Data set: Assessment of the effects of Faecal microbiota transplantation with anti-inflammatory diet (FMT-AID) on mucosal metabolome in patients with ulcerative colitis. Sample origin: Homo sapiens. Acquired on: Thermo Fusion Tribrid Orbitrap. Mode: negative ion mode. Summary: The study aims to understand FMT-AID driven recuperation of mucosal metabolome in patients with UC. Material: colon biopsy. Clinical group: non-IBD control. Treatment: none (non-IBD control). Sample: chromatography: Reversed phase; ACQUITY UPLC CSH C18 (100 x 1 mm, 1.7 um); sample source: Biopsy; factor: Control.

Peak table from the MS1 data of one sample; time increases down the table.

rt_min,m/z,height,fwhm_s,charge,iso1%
3.83,260.024,1.6e4,30,-,-
3.83,312.033,8.3e3,7,-,-
3.83,162.934,8.2e3,12,-,-
3.83,180.912,7.9e3,28,-,-
3.83,174.951,7.3e3,57,-,-
3.86,237.092,6.5e4,16,-,-
3.86,147.066,2.7e4,11,-,-
3.86,228.064,7.6e3,27,-,-
3.89,451.121,9.8e4,19,1,19
3.89,182.046,6.3e4,11,-,-
3.89,173.538,4.1e4,7,-,-
3.89,267.098,1.0e4,12,-,-
3.89,401.967,1.0e4,12,-,-
3.89,267.117,8.6e3,11,-,-
3.92,365.041,1.3e5,12,1,12
3.92,135.031,1.1e5,12,-,-
3.92,365.051,9.9e4,12,-,-
3.92,385.009,8.9e4,12,-,-
3.92,313.079,6.6e4,12,-,-
3.92,357.105,6.1e4,14,-,-
3.92,619.107,5.8e4,11,1,24
3.92,571.131,4.8e4,9,1,18
3.92,825.218,4.7e4,7,-,-
3.92,625.124,4.4e4,12,1,25
3.92,673.197,4.3e4,5,-,-
3.92,588.066,4.2e4,7,1,18
3.92,265.918,2.9e4,9,-,-
3.92,66.768,2.8e4,12,-,-
3.92,268.237,2.8e4,9,-,-
3.92,351.035,2.7e4,14,-,-
3.92,468.111,2.7e4,14,-,-
3.92,415.004,2.2e4,14,-,-
3.92,635.080,2.2e4,7,-,-
3.92,441.092,1.8e4,12,-,-
3.92,687.095,1.4e4,12,-,-
3.92,381.054,1.4e4,14,-,-
3.92,349.055,1.3e4,11,-,-
3.92,591.110,1.3e4,11,-,-
3.92,581.160,1.3e4,7,-,-
3.92,357.043,1.2e4,11,-,-
3.92,405.115,1.1e4,11,-,-
3.92,525.183,9.4e3,9,-,-
3.92,633.133,9.0e3,9,-,-
3.92,593.113,7.7e3,7,-,-
3.95,267.065,1.3e5,12,-,-
3.95,267.067,1.2e5,11,-,-
3.95,267.024,9.1e4,14,1,12
3.95,596.171,9.1e4,9,1,21
3.95,267.121,6.9e4,14,-,-
3.95,818.247,6.8e4,7,-,-
3.95,572.147,6.0e4,9,1,21
3.95,366.999,6.0e4,12,-,-
3.95,267.086,3.5e4,14,-,-
3.95,343.090,3.3e4,11,-,-
3.95,586.142,3.1e4,9,-,-
3.95,630.132,2.9e4,12,-,-
3.95,283.082,2.9e4,11,-,-
3.95,345.080,2.4e4,12,-,-
3.95,267.041,2.3e4,11,-,-
3.95,598.150,2.2e4,9,-,-
3.95,611.182,2.2e4,9,-,-
3.95,380.052,2.1e4,12,-,-
3.95,458.099,1.8e4,11,-,-
3.95,267.058,1.7e4,11,-,-
3.95,66.769,1.7e4,11,-,-
3.95,266.595,1.4e4,9,-,-
3.95,400.020,1.4e4,9,-,-
3.95,381.066,1.2e4,9,-,-
3.95,150.042,1.1e4,9,-,-
3.95,293.070,1.0e4,11,-,-
3.95,640.135,9.9e3,9,-,-
3.95,331.066,9.0e3,9,-,-
3.95,482.130,8.8e3,9,-,-
3.95,573.111,7.1e3,7,-,-
3.95,173.008,6.3e3,30,-,-
3.98,399.116,1.3e5,9,1,17
3.98,350.072,1.1e5,14,1,11
3.98,627.086,7.2e4,16,1,18
3.98,267.027,6.3e4,9,1,17
3.98,87.045,4.8e4,9,-,-
3.98,313.039,4.1e4,11,-,-
3.98,318.061,3.9e4,12,-,-
3.98,90.994,2.8e4,12,-,-
3.98,265.915,2.6e4,11,-,-
3.98,268.240,2.3e4,11,-,-
3.98,237.088,2.1e4,11,-,-
3.98,428.088,1.9e4,11,-,-
3.98,427.007,1.8e4,12,-,-
3.98,302.136,1.5e4,20,-,-
3.98,618.191,1.0e4,9,-,-
3.98,372.116,9.1e3,9,-,-
3.98,417.000,8.3e3,11,-,-
3.98,375.006,6.3e3,7,-,-
4.01,547.120,1.1e5,7,1,18
4.01,235.082,5.6e4,9,-,-
4.01,199.022,3.9e4,14,-,-
4.01,614.137,3.3e4,12,-,-
4.01,479.984,2.5e4,14,-,-
4.01,421.098,2.2e4,7,-,-
4.01,412.043,2.1e4,12,-,-
4.01,406.991,1.9e4,14,-,-
4.01,352.051,1.8e4,14,-,-
4.01,214.987,1.5e4,7,-,-
4.01,336.058,1.5e4,14,-,-
4.01,380.060,1.2e4,18,-,-
4.01,327.029,1.1e4,14,-,-
4.01,379.088,9.9e3,12,-,-
4.03,403.048,1.2e5,14,-,-
4.03,267.084,6.1e4,11,-,-
4.03,325.032,4.3e4,18,-,-
4.03,465.019,3.6e4,14,-,-
4.03,91.013,3.4e4,21,-,-
4.03,461.979,2.8e4,14,-,-
4.03,520.241,2.7e4,7,-,-
4.03,387.023,2.6e4,14,-,-
4.03,414.043,2.6e4,25,-,-
4.03,197.059,2.4e4,87,-,-
4.03,91.001,2.4e4,12,-,-
4.03,444.137,1.8e4,7,-,-
4.03,471.036,1.7e4,14,-,-
4.03,387.032,1.5e4,14,-,-
4.03,418.059,1.3e4,9,-,-
4.03,533.006,1.1e4,12,-,-
4.03,275.957,9.3e3,14,-,-
4.03,612.121,8.0e3,12,-,-
4.03,91.235,6.7e3,18,-,-
4.03,352.114,6.5e3,18,-,-
4.06,160.007,3.1e4,30,-,-
4.06,215.092,7.5e3,12,-,-
4.06,150.980,7.5e3,39,-,-
4.09,373.100,5.1e4,7,-,-
4.09,251.104,2.3e4,11,-,-
4.09,218.049,1.4e4,7,-,-
4.09,261.978,1.3e4,7,-,-
4.09,211.001,9.4e3,101,-,-
4.12,497.114,8.0e4,7,1,18
4.12,207.078,6.5e4,7,-,-
4.12,275.065,3.8e4,7,-,-
4.12,142.051,3.5e4,412,-,-
4.12,408.153,3.4e4,9,-,-
4.12,190.051,3.2e4,7,-,-
4.12,266.090,3.1e4,5,-,-
4.12,384.033,2.7e4,37,-,-
4.12,465.103,2.6e4,9,-,-
4.12,411.189,2.5e4,7,-,-
4.12,351.131,2.0e4,14,-,-
4.12,347.040,1.9e4,45,-,-
4.12,189.067,1.8e4,12,-,-
4.12,360.971,1.7e4,91,-,-
4.12,261.851,1.5e4,158,-,-
4.12,275.919,1.1e4,19,-,-
4.12,202.072,7.8e3,78,-,-
4.15,251.079,1.3e5,7,-,-
4.15,475.132,8.3e4,7,-,-
4.15,315.084,4.0e4,9,-,-
4.15,391.016,1.9e4,36,-,-
4.15,579.027,1.7e4,108,-,-
4.15,289.886,1.5e4,14,-,-
4.15,294.110,1.5e4,14,-,-
4.15,332.074,1.3e4,20,-,-
4.15,174.002,1.3e4,14,-,-
4.15,325.862,1.2e4,18,-,-
4.15,137.036,1.2e4,9,-,-
4.15,352.854,1.2e4,16,-,-
4.15,430.038,9.3e3,11,-,-
4.15,237.908,8.5e3,11,-,-
4.15,306.058,7.7e3,23,-,-
4.15,174.961,7.1e3,14,-,-
4.15,219.931,7.1e3,11,-,-
4.15,363.048,6.3e3,18,-,-
4.18,231.045,9.2e4,9,-,-
4.18,303.084,7.9e4,7,-,-
4.18,257.078,5.2e4,9,-,-
4.18,90.994,4.4e4,16,-,-
4.18,255.045,3.8e4,7,-,-
4.18,320.073,2.6e4,9,-,-
4.18,293.055,2.4e4,7,-,-
4.18,185.057,1.9e4,11,-,-
4.18,307.891,1.9e4,16,-,-
4.18,371.901,1.8e4,16,-,-
4.18,104.021,1.7e4,105,-,-
4.18,154.975,1.4e4,23,-,-
4.18,208.934,1.2e4,27,-,-
4.18,495.185,1.1e4,12,-,-
4.18,299.054,1.1e4,73,-,-
4.18,258.916,9.5e3,18,-,-
4.18,116.914,8.4e3,178,-,-
4.18,369.861,8.2e3,11,-,-
4.18,322.887,7.7e3,12,-,-
4.18,112.004,7.0e3,11,-,-
4.18,171.947,6.4e3,12,-,-
4.21,465.174,4.0e4,11,-,-
4.21,616.091,3.9e4,12,-,-
4.21,303.914,3.4e4,19,-,-
4.21,225.897,2.4e4,23,-,-
4.21,633.087,2.0e4,62,-,-
4.21,246.968,1.4e4,23,-,-
4.21,328.046,1.1e4,25,-,-
4.21,291.884,1.1e4,16,-,-
4.21,102.933,8.6e3,14,-,-
4.21,418.980,8.4e3,16,-,-
4.21,467.092,8.1e3,9,-,-
4.21,159.979,7.8e3,12,-,-
4.21,145.062,7.6e3,36,-,-
4.21,227.894,7.3e3,14,-,-
4.21,283.913,7.2e3,11,-,-
4.21,135.902,6.0e3,11,-,-
4.21,143.933,6.0e3,16,-,-
4.24,239.903,9.7e4,21,-,-
4.24,181.037,2.6e4,7,-,-
4.24,372.902,1.6e4,14,-,-
4.24,375.878,1.3e4,14,-,-
4.24,355.235,1.3e4,9,-,-
4.24,241.892,1.1e4,20,-,-
4.24,232.945,1.1e4,222,-,-
4.24,410.032,1.1e4,20,-,-
4.24,272.967,9.1e3,43,-,-
4.24,199.098,7.7e3,117,-,-
4.24,291.865,7.6e3,14,-,-
4.24,177.957,7.4e3,11,-,-
4.24,125.036,7.3e3,20,-,-
4.24,384.936,6.7e3,12,-,-
4.24,286.908,6.5e3,12,-,-
4.24,224.999,6.3e3,11,-,-
4.24,425.997,5.6e3,7,-,-
4.27,433.123,5.0e4,9,-,-
4.27,335.891,4.6e4,18,-,-
4.27,161.936,4.1e4,139,1,15
4.27,91.013,3.8e4,25,-,-
4.27,378.919,2.6e4,18,-,-
4.27,275.880,1.7e4,18,-,-
4.27,260.916,1.5e4,21,-,-
4.27,212.998,1.4e4,23,-,-
4.27,229.874,1.4e4,21,-,-
4.27,162.933,1.3e4,23,-,-
4.27,361.173,1.2e4,7,-,-
4.27,364.055,1.0e4,29,-,-
4.27,238.997,9.8e3,21,-,-
4.27,328.904,9.3e3,11,-,-
4.27,438.163,9.1e3,12,-,-
4.30,486.221,7.0e4,7,-,-
4.30,115.040,6.4e4,444,-,-
4.30,331.163,5.2e4,9,-,-
4.30,337.044,3.9e4,69,-,-
4.30,251.114,3.6e4,9,-,-
4.30,204.942,2.9e4,133,-,-
4.30,354.106,2.7e4,14,-,-
4.30,205.035,2.2e4,83,-,-
4.30,265.120,1.8e4,7,-,-
4.30,426.022,1.8e4,123,-,-
4.30,400.111,1.0e4,21,-,-
4.30,85.029,9.1e3,110,-,-
4.30,160.976,7.9e3,16,-,-
4.30,316.040,7.8e3,16,-,-
4.33,277.087,7.4e4,7,-,-
4.33,261.055,7.3e4,9,-,-
4.33,279.099,4.0e4,9,-,-
4.33,154.975,1.7e4,18,-,-
4.33,203.946,1.7e4,64,-,-
4.33,187.061,1.3e4,16,-,-
4.33,160.939,1.2e4,39,-,-
4.33,226.996,9.1e3,32,-,-
4.33,156.895,8.8e3,105,-,-
4.33,175.061,8.1e3,16,-,-
4.33,76.012,6.5e3,18,-,-
4.36,245.114,1.1e5,9,-,-
4.36,351.056,8.9e4,9,1,12
4.36,138.987,3.5e4,91,-,-
4.36,360.072,3.1e4,32,-,-
4.36,161.082,3.1e4,9,-,-
4.36,479.190,2.5e4,7,-,-
4.36,422.987,2.3e4,13,-,-
4.36,313.998,2.1e4,9,-,-
4.36,643.117,1.2e4,7,-,-
4.36,272.125,1.1e4,7,-,-
4.36,184.993,1.1e4,61,-,-
4.36,112.988,1.0e4,16,-,-
4.36,242.176,1.0e4,398,-,-
4.36,497.992,1.0e4,11,-,-
4.36,173.009,1.0e4,20,-,-
4.36,419.043,1.0e4,9,-,-
4.36,173.045,1.0e4,53,-,-
4.36,133.031,9.7e3,16,-,-
4.36,137.991,8.3e3,43,-,-
4.36,113.061,7.3e3,64,-,-
4.39,355.000,8.6e4,13,1,14
4.39,428.068,8.3e4,7,-,-
4.39,300.047,8.1e4,9,-,-
4.39,362.017,7.7e4,11,1,13
4.39,593.147,7.3e4,7,-,-
4.39,312.003,3.8e4,13,-,-
4.39,91.014,3.2e4,18,-,-
4.39,430.005,3.1e4,11,-,-
4.39,249.049,3.1e4,9,-,-
4.39,431.076,3.0e4,7,-,-
4.39,263.997,2.9e4,7,-,-
4.39,310.002,2.9e4,11,-,-
4.39,368.034,2.7e4,9,-,-
4.39,278.052,2.6e4,9,-,-
4.39,404.982,2.3e4,11,-,-
4.39,542.061,2.3e4,9,-,-
4.39,146.046,2.1e4,227,-,-
4.39,147.045,2.0e4,9,-,-
4.39,318.010,1.9e4,7,-,-
4.39,246.994,1.8e4,7,-,-
4.39,351.005,1.7e4,9,-,-
4.39,265.004,1.5e4,9,-,-
4.39,496.055,1.4e4,7,-,-
4.39,166.999,1.3e4,73,-,-
4.39,284.066,1.3e4,7,-,-
4.39,423.988,1.2e4,9,-,-
4.39,213.125,1.2e4,14,-,-
4.39,353.021,1.2e4,9,-,-
4.39,232.935,6.8e3,32,-,-
4.39,201.113,6.1e3,14,-,-
4.42,435.126,4.6e4,5,-,-
4.42,90.994,4.2e4,32,-,-
4.42,118.927,3.6e4,520,-,-
4.42,238.913,2.8e4,32,-,-
4.42,376.982,1.9e4,11,-,-
4.42,159.030,1.6e4,107,-,-
4.42,399.151,1.6e4,7,-,-
4.42,192.034,1.4e4,11,-,-
4.42,436.140,1.1e4,9,-,-
4.42,136.892,1.1e4,62,-,-
4.42,490.975,7.1e3,9,-,-
4.42,237.917,6.5e3,13,-,-
4.45,296.100,8.4e4,9,-,-
4.45,300.182,8.0e4,5,-,-
4.45,639.119,5.8e4,7,-,-
4.45,112.040,4.1e4,25,-,-
4.45,609.108,4.0e4,9,-,-
4.45,655.114,2.8e4,9,-,-
4.45,437.583,2.6e4,9,-,-
4.45,497.102,2.5e4,21,-,-
4.45,445.580,2.1e4,9,-,-
4.45,342.106,2.0e4,7,-,-
4.45,316.152,1.1e4,11,-,-
4.45,374.157,9.1e3,9,-,-
4.45,156.030,8.8e3,165,-,-
4.48,114.934,6.3e4,547,-,-
4.48,274.996,1.3e4,20,-,-
4.48,142.925,1.0e4,135,-,-
4.48,204.967,9.8e3,84,-,-
4.51,405.036,1.1e5,9,-,-
4.51,298.070,7.6e4,100,-,-
4.51,422.026,7.2e4,7,-,-
4.51,395.007,3.8e4,7,-,-
4.51,217.119,3.0e4,13,-,-
4.51,265.083,2.8e4,9,-,-
4.51,418.014,2.1e4,7,-,-
4.51,258.006,1.9e4,23,-,-
4.51,244.130,1.7e4,14,-,-
4.51,127.004,7.4e3,39,-,-
4.54,366.131,5.3e4,9,-,-
4.54,652.101,3.9e4,62,-,-
4.54,236.930,2.3e4,162,-,-
4.54,102.019,1.7e4,412,-,-
4.54,302.118,1.4e4,7,-,-
4.54,238.997,1.0e4,108,-,-
4.54,160.070,7.4e3,13,-,-
4.54,188.888,5.6e3,21,-,-
4.57,476.093,4.3e4,37,1,20
4.57,241.083,3.6e4,7,-,-
4.57,165.042,3.0e4,7,-,-
4.57,277.060,2.7e4,7,-,-
4.57,196.986,2.7e4,57,-,-
4.57,304.079,2.6e4,7,-,-
4.57,226.928,1.6e4,185,-,-
4.57,233.947,1.4e4,62,-,-
4.57,284.991,1.3e4,204,-,-
4.57,162.934,1.3e4,32,-,-
4.57,376.086,1.2e4,249,-,-
4.57,366.022,1.2e4,66,-,-
4.57,246.098,1.1e4,7,-,-
4.57,112.988,1.1e4,20,-,-
4.57,248.078,1.0e4,16,-,-
4.57,167.035,1.0e4,25,-,-
4.57,231.045,9.7e3,11,-,-
4.57,95.025,8.2e3,124,-,-
4.57,174.960,8.0e3,9,-,-
4.57,172.061,6.6e3,37,-,-
4.57,320.052,6.5e3,46,-,-
4.57,90.908,5.8e3,41,-,-
4.60,287.089,1.2e5,9,-,-
4.60,294.085,4.6e4,7,-,-
4.60,301.152,3.5e4,11,-,-
4.60,365.884,2.1e4,165,-,-
4.60,89.034,1.7e4,71,-,-
4.60,158.046,1.3e4,382,-,-
4.60,352.115,1.1e4,9,-,-
4.60,241.892,9.5e3,139,-,-
4.60,259.934,8.8e3,45,-,-
4.60,116.942,8.6e3,61,-,-
4.60,207.068,7.6e3,29,-,-
4.63,164.957,4.4e4,199,-,-
4.63,91.013,4.1e4,9,-,-
4.63,219.087,2.0e4,11,-,-
4.63,388.173,1.6e4,11,-,-
4.63,205.933,1.0e4,80,-,-
